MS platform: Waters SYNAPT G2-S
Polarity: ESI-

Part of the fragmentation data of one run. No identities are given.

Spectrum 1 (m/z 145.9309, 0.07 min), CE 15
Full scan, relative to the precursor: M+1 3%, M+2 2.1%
>20% at m/z 64.870.

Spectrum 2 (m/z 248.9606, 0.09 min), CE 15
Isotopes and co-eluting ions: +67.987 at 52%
>20% at m/z 112.986, 132.927, 233.116.

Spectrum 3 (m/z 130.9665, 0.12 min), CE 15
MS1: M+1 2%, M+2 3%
>20% at m/z 115.526.

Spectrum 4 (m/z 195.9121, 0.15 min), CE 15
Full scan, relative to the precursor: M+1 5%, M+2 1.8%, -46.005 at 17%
>20% at m/z 160.921.

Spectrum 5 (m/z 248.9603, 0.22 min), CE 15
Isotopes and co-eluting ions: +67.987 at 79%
>20% at m/z 149.059, 155.052.

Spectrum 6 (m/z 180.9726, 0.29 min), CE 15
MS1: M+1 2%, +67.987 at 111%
>20% at m/z 156.892.

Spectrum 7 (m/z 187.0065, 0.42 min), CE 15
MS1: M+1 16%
>20% at m/z 142.900.

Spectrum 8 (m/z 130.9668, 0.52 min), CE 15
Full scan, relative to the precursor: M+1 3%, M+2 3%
>20% at m/z 70.067, 83.007, 109.859, 120.131.

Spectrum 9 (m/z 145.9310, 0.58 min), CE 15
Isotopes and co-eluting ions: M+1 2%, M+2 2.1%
>20% at m/z 54.997.

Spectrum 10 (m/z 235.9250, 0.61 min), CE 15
>20% at m/z 175.924.

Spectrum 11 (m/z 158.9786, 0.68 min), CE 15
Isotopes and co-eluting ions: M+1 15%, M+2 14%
>20% at m/z 64.407.

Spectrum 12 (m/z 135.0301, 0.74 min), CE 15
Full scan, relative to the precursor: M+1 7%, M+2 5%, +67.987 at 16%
>20% at m/z 135.030.

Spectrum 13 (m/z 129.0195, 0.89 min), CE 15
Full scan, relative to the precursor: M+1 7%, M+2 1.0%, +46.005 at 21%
>20% at m/z 62.084.

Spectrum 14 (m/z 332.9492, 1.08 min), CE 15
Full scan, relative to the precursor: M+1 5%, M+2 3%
>20% at m/z 87.009, 96.960, 111.009, 125.024, 149.059, 151.000, 167.023, 200.068, 213.000, 214.015, 216.908, 228.940.
5-20% at m/z 81.035, 173.089.

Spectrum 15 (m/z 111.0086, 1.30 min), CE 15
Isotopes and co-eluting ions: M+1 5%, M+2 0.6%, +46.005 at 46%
>20% at m/z 91.084.

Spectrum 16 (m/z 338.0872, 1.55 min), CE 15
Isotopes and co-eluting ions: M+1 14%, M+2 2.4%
>20% at m/z 147.033, 162.056.
5-20% at m/z 84.017, 109.018, 119.051, 130.086, 143.038, 152.997, 181.034, 186.931, 242.126, 247.074, 295.044, 301.034.

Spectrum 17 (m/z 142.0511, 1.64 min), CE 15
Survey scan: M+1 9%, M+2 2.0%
>20% at m/z 74.296.

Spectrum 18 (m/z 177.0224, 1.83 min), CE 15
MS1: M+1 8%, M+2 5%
>20% at m/z 65.004, 86.991, 118.030, 122.034, 146.025, 164.032.

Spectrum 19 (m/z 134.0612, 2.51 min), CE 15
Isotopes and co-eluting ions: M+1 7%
>20% at m/z 64.165, 90.611, 122.037, 131.349.

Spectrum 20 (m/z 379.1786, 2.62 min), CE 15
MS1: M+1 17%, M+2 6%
>20% at m/z 379.179.
5-20% at m/z 361.169.
<5% at m/z 96.961, 362.172, 363.174.

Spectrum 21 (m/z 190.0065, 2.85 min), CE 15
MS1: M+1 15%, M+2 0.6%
>20% at m/z 107.050.
5-20% at m/z 108.054, 109.056.
<5% at m/z 81.953.

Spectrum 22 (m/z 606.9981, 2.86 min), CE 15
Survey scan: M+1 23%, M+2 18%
>20% at m/z 187.007, 397.002.
5-20% at m/z 107.050, 188.011, 189.001.
<5% at m/z 79.957, 398.007.

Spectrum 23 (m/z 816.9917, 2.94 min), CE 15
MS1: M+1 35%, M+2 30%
>20% at m/z 187.007, 396.997, 397.006.
5-20% at m/z 188.009, 201.020, 285.004, 388.058, 397.416, 398.003, 409.021, 427.191, 439.107, 441.166, 606.999.

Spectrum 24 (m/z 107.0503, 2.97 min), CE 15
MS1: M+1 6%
>20% at m/z 55.322, 65.830, 66.048, 73.754, 107.053.
5-20% at m/z 77.497.

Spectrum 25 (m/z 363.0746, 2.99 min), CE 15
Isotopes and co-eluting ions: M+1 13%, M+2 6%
>20% at m/z 209.082, 319.191, 363.073.
5-20% at m/z 125.097, 139.042, 167.033, 181.088, 187.099, 192.080, 207.064, 207.102, 222.089, 268.094, 320.195.

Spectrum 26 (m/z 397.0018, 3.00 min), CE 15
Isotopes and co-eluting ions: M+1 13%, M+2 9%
>20% at m/z 107.050, 187.007.
5-20% at m/z 113.024, 137.098, 163.113, 188.010, 189.001, 203.110, 303.129.
<5% at m/z 79.957, 85.028, 121.066, 134.040, 189.012.

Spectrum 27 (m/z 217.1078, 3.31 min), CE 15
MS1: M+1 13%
>20% at m/z 122.039, 127.111, 130.096, 133.030, 137.098, 171.100, 171.104, 174.032, 185.092, 187.038, 189.057, 199.138, 202.058, 217.105.

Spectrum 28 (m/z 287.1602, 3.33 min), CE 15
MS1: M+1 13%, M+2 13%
>20% at m/z 150.027, 154.971, 161.026, 161.062, 171.043, 177.057, 188.047, 209.082, 225.045, 228.081, 233.043, 257.095, 269.138, 273.110.

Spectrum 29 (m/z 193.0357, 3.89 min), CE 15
>20% at m/z 81.034, 119.046, 119.052, 132.022, 151.046.

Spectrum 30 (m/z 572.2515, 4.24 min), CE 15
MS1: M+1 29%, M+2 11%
>20% at m/z 572.252.
5-20% at m/z 96.961.
<5% at m/z 174.956, 248.104.

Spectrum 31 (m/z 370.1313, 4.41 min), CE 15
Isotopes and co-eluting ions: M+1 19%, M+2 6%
>20% at m/z 220.065, 370.132.
5-20% at m/z 124.008, 146.942, 195.113, 221.068, 237.120.
<5% at m/z 79.956, 179.032, 187.113, 221.057, 223.136, 293.159, 329.959.

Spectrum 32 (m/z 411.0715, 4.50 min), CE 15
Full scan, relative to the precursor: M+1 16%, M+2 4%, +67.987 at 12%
>20% at m/z 75.004, 137.098, 176.068, 194.900, 213.049, 216.150, 230.027, 235.092, 260.178, 260.187, 345.152, 345.162, 346.159, 411.077.

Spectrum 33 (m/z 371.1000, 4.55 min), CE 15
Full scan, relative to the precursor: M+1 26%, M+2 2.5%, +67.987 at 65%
>20% at m/z 130.068, 174.061, 177.001, 192.073, 197.117, 217.130, 225.112, 227.960, 236.869, 258.006, 259.015, 287.151, 289.123, 292.152.

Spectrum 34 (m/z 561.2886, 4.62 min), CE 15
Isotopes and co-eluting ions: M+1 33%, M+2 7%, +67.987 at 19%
>20% at m/z 127.051, 269.150.
5-20% at m/z 145.061, 207.149, 251.138, 270.154, 319.190, 561.287.
<5% at m/z 101.072, 109.041, 128.037, 140.107, 225.160, 252.143.

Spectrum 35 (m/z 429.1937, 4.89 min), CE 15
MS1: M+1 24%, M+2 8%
>20% at m/z 429.194.
5-20% at m/z 96.960, 211.041.
<5% at m/z 85.029, 213.049, 216.099, 225.059, 234.088, 255.159, 262.120, 345.159, 375.412, 383.150, 413.160.

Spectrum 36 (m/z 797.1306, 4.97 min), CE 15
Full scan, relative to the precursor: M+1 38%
>20% at m/z 211.039, 345.154, 713.292.
5-20% at m/z 175.025, 346.157, 429.212, 714.319, 745.362, 797.132.
<5% at m/z 76.014, 113.025, 295.811, 413.140, 714.302.

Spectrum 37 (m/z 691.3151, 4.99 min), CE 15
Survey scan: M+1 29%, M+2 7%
>20% at m/z 345.154.
5-20% at m/z 346.158.
<5% at m/z 347.160.

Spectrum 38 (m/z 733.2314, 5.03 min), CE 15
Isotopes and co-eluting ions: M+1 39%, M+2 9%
>20% at m/z 85.029, 146.812, 240.158, 248.960, 282.032, 345.156, 347.160, 383.050, 387.085, 387.188, 500.923, 563.936, 600.004, 640.737.

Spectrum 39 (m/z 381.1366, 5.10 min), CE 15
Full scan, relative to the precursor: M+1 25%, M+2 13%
>20% at m/z 112.989, 113.027, 121.077, 185.100, 248.144, 381.136.
5-20% at m/z 89.026, 121.068, 152.919, 164.087, 189.972, 247.096, 313.062, 345.885.

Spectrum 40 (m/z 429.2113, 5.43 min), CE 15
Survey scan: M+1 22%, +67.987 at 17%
>20% at m/z 113.025, 175.027, 179.045, 235.080, 253.149, 255.067, 255.159, 293.073, 299.230, 385.169, 411.196, 429.215.
5-20% at m/z 153.052, 153.092.

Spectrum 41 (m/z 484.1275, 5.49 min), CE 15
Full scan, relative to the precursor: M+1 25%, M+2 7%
>20% at m/z 272.129.
5-20% at m/z 95.016, 113.024, 167.036, 175.025, 180.043, 220.065, 233.119, 235.101, 249.112, 252.124, 273.133, 293.105, 484.126.

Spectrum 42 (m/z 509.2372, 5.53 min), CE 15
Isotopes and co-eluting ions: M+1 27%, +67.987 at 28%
>20% at m/z 333.207, 334.209.
5-20% at m/z 335.214, 509.236.
<5% at m/z 85.029, 113.023, 113.027, 117.021, 221.077, 334.327, 350.891, 361.110, 445.189, 464.143.

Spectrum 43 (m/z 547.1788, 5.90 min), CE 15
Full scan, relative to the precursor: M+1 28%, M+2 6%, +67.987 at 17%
>20% at m/z 116.930, 254.024, 268.153, 287.167, 309.017, 346.070, 347.077, 347.178, 353.094, 371.148, 371.188, 399.107, 400.095, 469.199.

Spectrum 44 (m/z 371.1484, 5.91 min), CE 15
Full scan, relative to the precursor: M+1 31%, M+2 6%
>20% at m/z 111.007, 161.028, 165.130, 167.993, 177.180, 182.955, 191.067, 221.081, 261.108, 292.145, 305.147, 318.137, 321.209, 328.692.

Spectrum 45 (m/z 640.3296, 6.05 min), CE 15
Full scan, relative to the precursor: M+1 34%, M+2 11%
>20% at m/z 475.172, 541.259, 542.263, 564.152, 594.175, 595.206.
5-20% at m/z 96.960, 155.944, 170.939, 285.167, 547.157, 549.204, 595.174, 640.334.

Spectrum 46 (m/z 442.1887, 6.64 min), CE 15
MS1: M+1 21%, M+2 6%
>20% at m/z 264.091, 442.189.
5-20% at m/z 333.206, 424.182.
<5% at m/z 124.008, 162.068, 177.090, 262.111, 263.112, 265.096, 267.199, 293.170, 374.066, 374.071.

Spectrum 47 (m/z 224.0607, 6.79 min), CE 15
>20% at m/z 96.960, 99.008, 165.127, 183.138.
5-20% at m/z 80.026, 95.876, 97.068, 146.865, 150.899, 163.111, 176.085, 177.020, 181.071, 181.122.

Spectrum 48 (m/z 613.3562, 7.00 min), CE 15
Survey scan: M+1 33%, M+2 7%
>20% at m/z 613.357.
5-20% at m/z 75.009, 295.106.
<5% at m/z 90.886, 194.002, 227.072, 239.044, 243.274, 362.177, 418.302, 419.174, 440.240, 531.216, 567.211.

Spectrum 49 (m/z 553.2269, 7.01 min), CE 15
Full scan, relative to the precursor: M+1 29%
>20% at m/z 129.094, 161.024, 189.973, 231.038, 275.025, 277.023, 278.019, 323.132, 418.221, 452.275, 471.236, 507.171, 509.271, 511.282.

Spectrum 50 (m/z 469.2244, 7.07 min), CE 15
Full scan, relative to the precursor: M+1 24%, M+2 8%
>20% at m/z 96.960, 469.225.
<5% at m/z 116.930, 124.075, 175.025, 202.133, 327.273, 332.186, 335.391, 351.159, 365.962, 447.939, 451.474, 458.501.

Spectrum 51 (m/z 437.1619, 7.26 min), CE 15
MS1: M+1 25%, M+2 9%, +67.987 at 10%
>20% at m/z 369.174.
5-20% at m/z 96.961, 370.177.
<5% at m/z 371.170, 371.182.

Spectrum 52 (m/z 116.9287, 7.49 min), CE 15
>20% at m/z 99.926, 100.925, 116.928.

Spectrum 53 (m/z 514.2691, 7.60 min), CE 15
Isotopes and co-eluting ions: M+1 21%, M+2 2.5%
>20% at m/z 432.312, 433.313, 434.319, 514.262, 514.274.
5-20% at m/z 74.027, 235.175, 252.101, 389.322, 486.298.
<5% at m/z 367.202, 379.194, 381.230, 446.294.

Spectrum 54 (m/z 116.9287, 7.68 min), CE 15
>20% at m/z 58.420, 99.923, 99.929, 116.928.

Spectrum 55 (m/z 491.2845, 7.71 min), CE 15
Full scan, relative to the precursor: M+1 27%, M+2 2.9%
>20% at m/z 315.252, 491.284.
5-20% at m/z 297.242, 316.255.
<5% at m/z 113.022, 157.015, 313.243, 317.266, 321.246, 324.093, 357.261, 427.232, 429.279, 473.268.

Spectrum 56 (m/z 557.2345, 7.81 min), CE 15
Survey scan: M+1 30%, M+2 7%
>20% at m/z 71.015, 113.024, 175.863, 187.097, 187.974, 235.169, 256.098, 310.728, 385.233, 385.962, 407.445, 445.296, 469.942, 543.117.

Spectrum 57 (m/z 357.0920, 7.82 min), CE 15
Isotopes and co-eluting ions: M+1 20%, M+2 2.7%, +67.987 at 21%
>20% at m/z 89.923, 115.923, 173.090, 179.097, 185.132, 235.166, 245.114, 246.120, 275.158, 287.168, 289.138, 311.211, 315.078, 318.131.

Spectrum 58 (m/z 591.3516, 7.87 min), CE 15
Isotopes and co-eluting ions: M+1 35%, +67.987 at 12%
>20% at m/z 65.897, 96.961, 102.959, 184.899, 209.864, 216.889, 218.948, 238.831, 247.242, 370.286, 423.450, 460.486, 469.296, 591.355.

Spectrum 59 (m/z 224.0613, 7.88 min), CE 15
>20% at m/z 96.959, 147.082, 154.041, 193.063, 224.065.

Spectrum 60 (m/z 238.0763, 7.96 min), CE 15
>20% at m/z 96.960, 131.905, 133.905, 148.901, 150.915, 166.912, 168.927, 223.855, 238.078.

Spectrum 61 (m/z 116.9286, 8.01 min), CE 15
>20% at m/z 99.925, 116.929.

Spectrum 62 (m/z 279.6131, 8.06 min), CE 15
>20% at m/z 96.087, 96.959, 149.063, 158.058, 187.957, 198.036, 232.928, 237.187, 265.091, 267.081.

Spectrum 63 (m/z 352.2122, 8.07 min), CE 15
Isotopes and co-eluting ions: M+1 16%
>20% at m/z 52.898, 96.958, 158.925, 159.897, 170.004, 174.865, 175.187, 183.012, 187.174, 198.858, 227.070, 267.986, 292.804, 311.240.

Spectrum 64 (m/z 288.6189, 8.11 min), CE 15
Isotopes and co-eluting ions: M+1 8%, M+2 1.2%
>20% at m/z 79.072, 79.955, 93.096, 96.960, 98.957, 124.008, 145.035, 152.096, 156.876, 178.969, 196.983, 200.855, 225.075.
5-20% at m/z 161.110.

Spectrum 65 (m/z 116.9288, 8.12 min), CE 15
>20% at m/z 99.926.
5-20% at m/z 93.665.

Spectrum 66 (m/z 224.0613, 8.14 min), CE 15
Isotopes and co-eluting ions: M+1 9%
>20% at m/z 96.960.
5-20% at m/z 132.781, 160.894, 165.018.

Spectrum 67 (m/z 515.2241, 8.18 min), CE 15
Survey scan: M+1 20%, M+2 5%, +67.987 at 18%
>20% at m/z 447.237.
5-20% at m/z 448.242, 515.223.
<5% at m/z 277.252, 312.893, 318.765, 372.220, 381.034, 387.202, 406.325, 429.221, 429.230, 449.098, 449.243.

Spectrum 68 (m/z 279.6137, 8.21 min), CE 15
>20% at m/z 96.957, 109.020, 145.918, 151.039, 205.105, 209.193.

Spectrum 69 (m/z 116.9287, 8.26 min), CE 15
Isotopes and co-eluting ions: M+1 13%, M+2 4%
>20% at m/z 53.064, 58.245, 99.926, 116.928.

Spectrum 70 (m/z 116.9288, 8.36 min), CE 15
>20% at m/z 80.053, 99.927, 100.924, 116.928.
5-20% at m/z 105.042.

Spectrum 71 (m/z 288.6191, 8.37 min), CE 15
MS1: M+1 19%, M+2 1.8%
>20% at m/z 96.958, 96.962, 97.096, 106.981, 169.952, 243.196, 260.132, 263.164.

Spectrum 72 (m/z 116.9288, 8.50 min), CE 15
>20% at m/z 99.927, 108.950, 116.925.
5-20% at m/z 96.982, 100.925, 101.923.

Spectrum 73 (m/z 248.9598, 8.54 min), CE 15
>20% at m/z 96.961, 184.218, 232.828.

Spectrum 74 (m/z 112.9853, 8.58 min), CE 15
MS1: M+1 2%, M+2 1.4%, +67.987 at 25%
>20% at m/z 50.074, 60.023, 97.931, 99.925.

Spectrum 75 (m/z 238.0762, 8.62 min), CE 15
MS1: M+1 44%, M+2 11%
>20% at m/z 132.905, 150.913, 209.074.
5-20% at m/z 148.895, 154.058, 184.092.

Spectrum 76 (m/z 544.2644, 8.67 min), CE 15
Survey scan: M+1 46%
>20% at m/z 102.930, 104.929, 152.994, 184.020, 190.929, 194.927, 209.876, 242.054, 249.885, 251.843, 389.766, 403.820, 410.105, 419.796.

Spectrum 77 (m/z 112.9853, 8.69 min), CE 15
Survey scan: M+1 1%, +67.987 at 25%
>20% at m/z 52.753, 54.951, 56.771, 57.853, 99.926, 108.637.
5-20% at m/z 71.168, 74.373, 80.183, 94.232, 97.667, 103.133, 103.661, 110.426.

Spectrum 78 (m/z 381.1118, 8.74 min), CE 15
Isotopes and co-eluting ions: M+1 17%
>20% at m/z 84.080, 94.980, 97.928, 112.986, 134.035, 150.917, 153.864, 157.910, 161.910, 186.032, 208.040, 239.288, 343.738, 381.110.

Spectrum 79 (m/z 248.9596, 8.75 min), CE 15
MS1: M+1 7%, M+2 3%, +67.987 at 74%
>20% at m/z 157.898, 186.006, 191.628.

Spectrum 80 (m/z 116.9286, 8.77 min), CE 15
>20% at m/z 99.925, 116.928.
5-20% at m/z 59.969, 78.977, 80.969.

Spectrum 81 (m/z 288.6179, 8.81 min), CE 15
>20% at m/z 99.926, 100.935, 155.954, 172.991, 188.033, 207.857.

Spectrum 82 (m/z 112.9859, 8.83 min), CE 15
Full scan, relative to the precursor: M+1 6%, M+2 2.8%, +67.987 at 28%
>20% at m/z 65.126, 67.397, 81.421, 83.154, 94.396, 97.623, 99.926.
5-20% at m/z 54.856, 73.607, 90.179, 98.142, 105.196, 107.429.

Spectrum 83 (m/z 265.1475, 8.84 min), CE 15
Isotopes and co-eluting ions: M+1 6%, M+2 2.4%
>20% at m/z 83.060, 96.962, 97.948, 124.075, 229.018, 231.834, 251.053.

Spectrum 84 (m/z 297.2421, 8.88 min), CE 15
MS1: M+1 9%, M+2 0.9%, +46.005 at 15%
>20% at m/z 141.948, 151.111, 170.006, 171.100, 183.010, 183.856, 184.012, 185.119, 197.030, 199.022, 213.150, 238.272, 269.193.

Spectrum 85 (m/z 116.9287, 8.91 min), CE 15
>20% at m/z 70.095, 88.995, 99.926, 100.928.
5-20% at m/z 68.097, 116.930.

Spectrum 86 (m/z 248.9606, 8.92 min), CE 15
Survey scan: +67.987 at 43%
>20% at m/z 190.099, 203.986, 208.097, 217.914.

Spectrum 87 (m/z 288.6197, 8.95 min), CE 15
>20% at m/z 79.955, 100.932, 119.026, 119.845, 144.926, 146.070, 159.889, 160.966, 176.067, 199.854, 200.107, 201.094, 208.867, 224.098.

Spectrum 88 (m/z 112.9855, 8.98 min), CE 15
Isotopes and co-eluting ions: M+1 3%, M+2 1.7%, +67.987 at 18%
>20% at m/z 97.933, 99.926, 99.928.

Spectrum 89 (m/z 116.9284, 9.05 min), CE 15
>20% at m/z 52.963, 99.926, 104.041, 111.932, 116.930.
5-20% at m/z 54.016, 69.892, 96.969, 100.927, 110.100.

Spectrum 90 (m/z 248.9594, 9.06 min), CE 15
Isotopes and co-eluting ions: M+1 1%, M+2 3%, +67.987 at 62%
>20% at m/z 50.907, 64.986, 122.025, 155.057, 179.069, 234.114.

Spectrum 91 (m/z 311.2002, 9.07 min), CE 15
>20% at m/z 149.097, 176.894, 183.011, 183.016, 184.014, 217.054, 311.202.
5-20% at m/z 117.928, 124.892, 155.990, 205.161, 224.015, 226.060, 227.199.
